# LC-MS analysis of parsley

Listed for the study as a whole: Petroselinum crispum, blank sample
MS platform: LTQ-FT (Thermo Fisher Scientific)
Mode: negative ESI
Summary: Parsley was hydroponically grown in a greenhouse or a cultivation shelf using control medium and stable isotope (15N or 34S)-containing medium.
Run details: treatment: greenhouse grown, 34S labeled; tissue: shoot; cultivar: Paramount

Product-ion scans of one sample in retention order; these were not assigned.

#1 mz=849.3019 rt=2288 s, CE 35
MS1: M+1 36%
5-20%: 328.1586 374.9936 457.1633 512.1556 546.0817 555.0834 614.4536 661.4160 673.4651 678.5395 730.8455 733.2299 747.6370 800.9979
20-100%: 507.2892 717.0717 805.4589 829.4658

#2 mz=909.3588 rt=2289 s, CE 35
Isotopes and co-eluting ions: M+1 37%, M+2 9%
5-20%: 578.9756 673.1614 849.2656
20-100%: 381.0134 463.3344 548.9480 570.6367 597.0933 699.2959 888.8543 891.5150

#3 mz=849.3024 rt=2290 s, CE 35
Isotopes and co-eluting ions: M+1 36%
5-20%: 355.2864 401.4286 413.2404 417.3307 446.9951 613.4216 655.5825 659.5301 667.4188 673.8469 717.1552 729.8441 743.5488 831.7221
20-100%: 687.0217 693.2448 805.3516 829.3757

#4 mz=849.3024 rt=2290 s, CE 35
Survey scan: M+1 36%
20-100%: 333.2527 355.9292 448.0204 466.3918 496.6655 516.1403 591.6631 598.4808 636.2236 644.0400 649.0675 670.1433 710.4085 718.3886 763.3734 772.4757 818.4688 819.7697

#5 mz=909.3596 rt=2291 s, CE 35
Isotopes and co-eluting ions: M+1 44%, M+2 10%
5-20%: 610.3185
20-100%: 567.0669 575.3195 591.9794 699.7818 717.1464 755.4969 819.1934 879.5605 891.0775

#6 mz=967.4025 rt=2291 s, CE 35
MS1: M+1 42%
5-20%: 697.3796
20-100%: 427.2990 565.4072 629.0972 787.2393 802.2719 835.3259 949.0665

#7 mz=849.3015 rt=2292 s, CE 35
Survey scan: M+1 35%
5-20%: 501.2329 788.3068
20-100%: 431.1677 549.0883 617.3604 672.2615 674.2739 686.0292 718.1522 749.2733 760.4918 789.8996 790.5609 806.4770 814.1335 827.9061 830.6636 835.7440

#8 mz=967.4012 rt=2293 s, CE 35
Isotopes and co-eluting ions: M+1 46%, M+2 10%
20-100%: 283.0581 403.4622 505.3544 834.9952 835.9205 950.4336

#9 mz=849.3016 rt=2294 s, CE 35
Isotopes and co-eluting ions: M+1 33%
20-100%: 417.9295 448.1729 461.5211 462.2278 537.1637 564.1218 578.3016 586.1978 639.1619 658.0909 672.2471 673.6462 718.2750 719.2568 730.0771 774.4399 806.1987 832.2518

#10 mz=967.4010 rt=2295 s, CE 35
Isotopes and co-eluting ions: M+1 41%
5-20%: 907.5977 920.3616
20-100%: 730.9505 802.0034 835.2733 853.5024 948.9663 949.6607

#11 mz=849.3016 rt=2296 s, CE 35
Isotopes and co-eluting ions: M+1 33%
5-20%: 449.1796 450.3277 461.1916 495.3794 508.0756 512.1632 588.0036 599.5716 671.2117 739.5533 807.4893 833.0477
20-100%: 484.1717 562.8112 675.2684 720.0824 733.6047 749.0225

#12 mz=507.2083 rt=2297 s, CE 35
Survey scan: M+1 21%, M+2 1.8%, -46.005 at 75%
20-100%: 461.2165

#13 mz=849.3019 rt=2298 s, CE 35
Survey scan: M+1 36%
20-100%: 254.0031 309.9185 313.0129 355.0852 357.3861 399.4545 495.0303 575.2824 581.3749 691.2603 733.2343 769.2614 791.1501 803.1212 815.2313 828.6945 832.1106 832.9626

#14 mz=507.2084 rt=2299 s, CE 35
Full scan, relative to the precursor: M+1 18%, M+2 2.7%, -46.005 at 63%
20-100%: 461.1841

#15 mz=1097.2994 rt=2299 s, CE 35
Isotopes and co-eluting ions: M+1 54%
20-100%: 1069.0684

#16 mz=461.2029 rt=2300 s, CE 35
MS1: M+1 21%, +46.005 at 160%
5-20%: 148.9344 191.1486 329.1628 367.1691 443.0552
20-100%: 233.0533 293.0982

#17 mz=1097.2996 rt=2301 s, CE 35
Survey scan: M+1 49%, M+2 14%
20-100%: 695.2844

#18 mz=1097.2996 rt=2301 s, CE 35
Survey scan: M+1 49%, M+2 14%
20-100%: 462.4370 623.9889 659.0149 696.3555 960.0786 1079.4119

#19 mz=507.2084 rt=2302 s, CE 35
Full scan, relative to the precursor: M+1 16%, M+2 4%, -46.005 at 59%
20-100%: 463.2139

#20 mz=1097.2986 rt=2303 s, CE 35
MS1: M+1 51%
20-100%: 1079.5309

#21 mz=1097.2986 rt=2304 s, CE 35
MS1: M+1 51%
5-20%: 563.2926 655.5812 772.2209 922.3530
20-100%: 1052.5403 1054.5455 1079.0857 1080.5697

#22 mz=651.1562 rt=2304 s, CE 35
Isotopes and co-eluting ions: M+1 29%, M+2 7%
5-20%: 327.1385 446.1763 447.1798 531.1935
20-100%: 285.0631 489.1827

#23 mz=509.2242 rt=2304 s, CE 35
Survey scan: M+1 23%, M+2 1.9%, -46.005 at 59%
20-100%: 463.2738

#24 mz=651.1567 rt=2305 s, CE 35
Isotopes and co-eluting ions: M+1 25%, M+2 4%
5-20%: 327.1305 446.1031 447.1266 531.1331
20-100%: 285.0735 489.1519

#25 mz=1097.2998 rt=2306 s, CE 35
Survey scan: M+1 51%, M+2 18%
20-100%: 497.3474 568.2733 587.0662 615.1819 987.9944 1036.4475 1080.4089

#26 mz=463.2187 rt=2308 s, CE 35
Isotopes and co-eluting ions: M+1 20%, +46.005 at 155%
0-5%: 190.9689 233.0535
5-20%: 148.9684 161.0529 293.1195
20-100%: 331.1852

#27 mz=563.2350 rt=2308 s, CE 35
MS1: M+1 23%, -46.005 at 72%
0-5%: 443.2427
5-20%: 431.2079
20-100%: 269.0865 517.1786

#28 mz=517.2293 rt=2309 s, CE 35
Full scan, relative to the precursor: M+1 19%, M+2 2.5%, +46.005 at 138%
0-5%: 148.9995 319.0414 337.1625
5-20%: 164.1248 179.1072 191.0746 223.1106 365.2557 385.2595 485.1995
20-100%: 205.0816 233.1172 293.1250

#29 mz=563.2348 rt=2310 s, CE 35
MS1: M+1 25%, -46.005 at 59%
5-20%: 431.2222
20-100%: 269.1237 517.2570

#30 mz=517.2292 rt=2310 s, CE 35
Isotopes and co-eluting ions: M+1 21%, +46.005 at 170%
0-5%: 223.1033
5-20%: 164.0252 179.1314 191.0448 327.1974 337.1506 365.2348 385.1858 485.1595
20-100%: 205.1508 233.0869 293.1846

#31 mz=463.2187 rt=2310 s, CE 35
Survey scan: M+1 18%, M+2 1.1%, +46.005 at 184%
0-5%: 191.0464 232.8846
5-20%: 148.9207 161.0085 293.0522
20-100%: 331.1960

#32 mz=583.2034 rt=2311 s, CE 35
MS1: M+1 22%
5-20%: 327.2380 393.4116 406.2557 407.2952 419.3007 451.2468 463.1328 478.4510 487.0902 504.4673 520.6176 522.5020 536.5007 554.0333
20-100%: 375.1544 420.2409 421.1969 565.1027

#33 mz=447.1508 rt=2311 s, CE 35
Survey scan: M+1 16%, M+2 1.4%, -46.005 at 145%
5-20%: 327.0441
20-100%: 283.1879 284.0594 285.1408 401.1918

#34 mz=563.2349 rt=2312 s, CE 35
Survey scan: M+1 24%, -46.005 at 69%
5-20%: 431.2761
20-100%: 269.1385 517.2378

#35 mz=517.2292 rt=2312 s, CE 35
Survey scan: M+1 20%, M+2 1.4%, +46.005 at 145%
0-5%: 215.0141 222.9698
5-20%: 148.9923 164.0526 179.0617 191.1226 327.1585 337.2396 365.2657 385.2490 485.1382
20-100%: 205.1034 233.0326 293.1234

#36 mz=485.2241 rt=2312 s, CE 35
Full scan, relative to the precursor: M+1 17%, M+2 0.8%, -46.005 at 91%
20-100%: 439.2946

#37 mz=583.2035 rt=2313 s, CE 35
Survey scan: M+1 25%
5-20%: 327.2421 359.3572 401.3420 418.4650 420.2260 421.1570 428.5110 460.1260 518.8146 523.5984 525.3895 538.5851 539.3319 555.3127
20-100%: 375.0880 529.4713 536.9534 565.3658

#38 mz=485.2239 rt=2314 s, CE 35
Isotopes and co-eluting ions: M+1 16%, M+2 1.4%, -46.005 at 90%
20-100%: 439.2652

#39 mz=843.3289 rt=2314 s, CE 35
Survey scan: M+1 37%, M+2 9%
0-5%: 549.0770 667.2573
5-20%: 516.2532 681.2769
20-100%: 325.1744 517.3034

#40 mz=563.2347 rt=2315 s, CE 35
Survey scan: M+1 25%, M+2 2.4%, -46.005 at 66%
5-20%: 431.1739 432.1611
20-100%: 269.0317 270.1390

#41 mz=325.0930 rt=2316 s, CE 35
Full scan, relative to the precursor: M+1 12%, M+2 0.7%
5-20%: 100.9839 113.0253 142.9591 159.0257 162.9859
20-100%: 118.9433 160.9788

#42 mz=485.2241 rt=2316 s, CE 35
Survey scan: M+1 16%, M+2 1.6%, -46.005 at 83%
20-100%: 439.2607

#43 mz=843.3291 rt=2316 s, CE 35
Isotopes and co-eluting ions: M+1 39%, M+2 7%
5-20%: 516.1800 517.3076
20-100%: 325.1228

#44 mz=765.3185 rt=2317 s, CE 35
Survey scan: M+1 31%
5-20%: 272.0369 337.2694 439.2386 508.5684 559.4160 585.2174 624.4099 634.0566 647.4183 654.2246 679.3965 729.1664 756.2701
20-100%: 429.1943 447.1326 603.2247 675.0826 747.1423

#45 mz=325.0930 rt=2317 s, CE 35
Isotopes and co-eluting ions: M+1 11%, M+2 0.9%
5-20%: 101.0227 112.9848 143.0683 158.9580 162.9983
20-100%: 119.0125 160.9585

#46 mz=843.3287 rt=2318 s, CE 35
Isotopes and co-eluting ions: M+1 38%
0-5%: 825.5039
5-20%: 516.2488 517.1592 667.5353
20-100%: 325.1992

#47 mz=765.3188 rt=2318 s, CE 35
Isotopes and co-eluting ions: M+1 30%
20-100%: 363.3633 429.0897 430.2048 433.2876 446.8385 471.2290 511.4156 585.4517 609.1301 647.3585 675.4341 703.0648 705.1767 717.3448 719.1772 721.3215 729.2211 747.3985

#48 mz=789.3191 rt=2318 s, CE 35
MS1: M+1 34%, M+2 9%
5-20%: 369.1256 505.6093 564.1760 613.4609 619.5102 639.2662 649.5148 694.2825 745.1691 753.5787 767.7292 769.1419
20-100%: 463.2922 609.3196 625.1846 627.2816 727.4266 771.3214

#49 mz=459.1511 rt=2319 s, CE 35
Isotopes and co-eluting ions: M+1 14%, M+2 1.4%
0-5%: 179.0757 235.0156
5-20%: 156.9053 191.1705 192.9988 215.0630 315.0850 327.1418 341.1666
20-100%: 173.0686 174.9653 399.1687 417.1701 441.2824

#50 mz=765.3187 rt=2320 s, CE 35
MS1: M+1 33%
5-20%: 260.3141 439.0951 447.1296 511.3037 543.2958 587.6987 615.2171 638.9570 657.3834 703.3271 719.3292
20-100%: 325.2408 363.2867 565.1956 585.3726 603.3336 675.1594 747.4346

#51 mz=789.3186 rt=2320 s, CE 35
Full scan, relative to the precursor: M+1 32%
5-20%: 349.1938 405.2691 409.1719 447.5346 595.3677 597.2421 603.4338 609.4421 613.4541 671.2123 691.4376 727.5214 744.7604
20-100%: 325.2084 463.2048 625.3226 627.4152 771.1501

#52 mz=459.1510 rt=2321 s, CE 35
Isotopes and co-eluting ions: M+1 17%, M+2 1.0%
0-5%: 191.0706 423.3730
5-20%: 156.9819 179.1222 192.9908 215.0906 327.0905 337.1154 341.0828
20-100%: 173.0873 175.0431 399.1831 417.2028 441.2931

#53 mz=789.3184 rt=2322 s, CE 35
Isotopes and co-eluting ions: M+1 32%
5-20%: 327.2852 459.3518 460.4564 548.5595 568.6089 583.2842 651.2202 674.1876 709.4203 712.7831
20-100%: 325.0973 463.2839 609.3798 613.4151 625.4315 627.1315 745.3862 771.1795

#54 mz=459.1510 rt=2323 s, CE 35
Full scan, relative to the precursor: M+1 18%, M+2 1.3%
0-5%: 193.0815 214.9982 341.2027 423.2661
5-20%: 173.0961 175.0232
20-100%: 399.2014 417.2529 441.2819

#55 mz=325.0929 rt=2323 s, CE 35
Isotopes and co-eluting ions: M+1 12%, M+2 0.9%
0-5%: 162.9865
5-20%: 113.0344 113.9497 143.0279 158.9933 159.9095 164.0861
20-100%: 119.0340 119.9746 160.9597 162.0126

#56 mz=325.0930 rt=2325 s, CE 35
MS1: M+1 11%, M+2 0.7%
0-5%: 254.2431
5-20%: 97.0980 101.0305 101.9761 113.0033 114.0088 159.0487 160.0402 163.1021 164.0978
20-100%: 119.0865 120.1156 160.9394 162.0170

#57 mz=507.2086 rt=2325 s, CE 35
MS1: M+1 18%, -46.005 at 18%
5-20%: 447.1977 489.2185
20-100%: 461.2736

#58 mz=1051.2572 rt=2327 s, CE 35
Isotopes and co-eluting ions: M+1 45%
5-20%: 602.4471 727.4496 846.8325 888.7648
20-100%: 558.8615 674.9937 875.0956 875.6978

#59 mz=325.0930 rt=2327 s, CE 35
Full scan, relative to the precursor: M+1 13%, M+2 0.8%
5-20%: 102.0828 112.9877 114.0390 159.0697 163.0609 164.0151
20-100%: 119.0394 119.9886 160.9833 162.0253

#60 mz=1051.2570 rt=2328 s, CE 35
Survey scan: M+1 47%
0-5%: 653.5347 904.4187
5-20%: 685.1008 723.8127 781.0212
20-100%: 875.4998
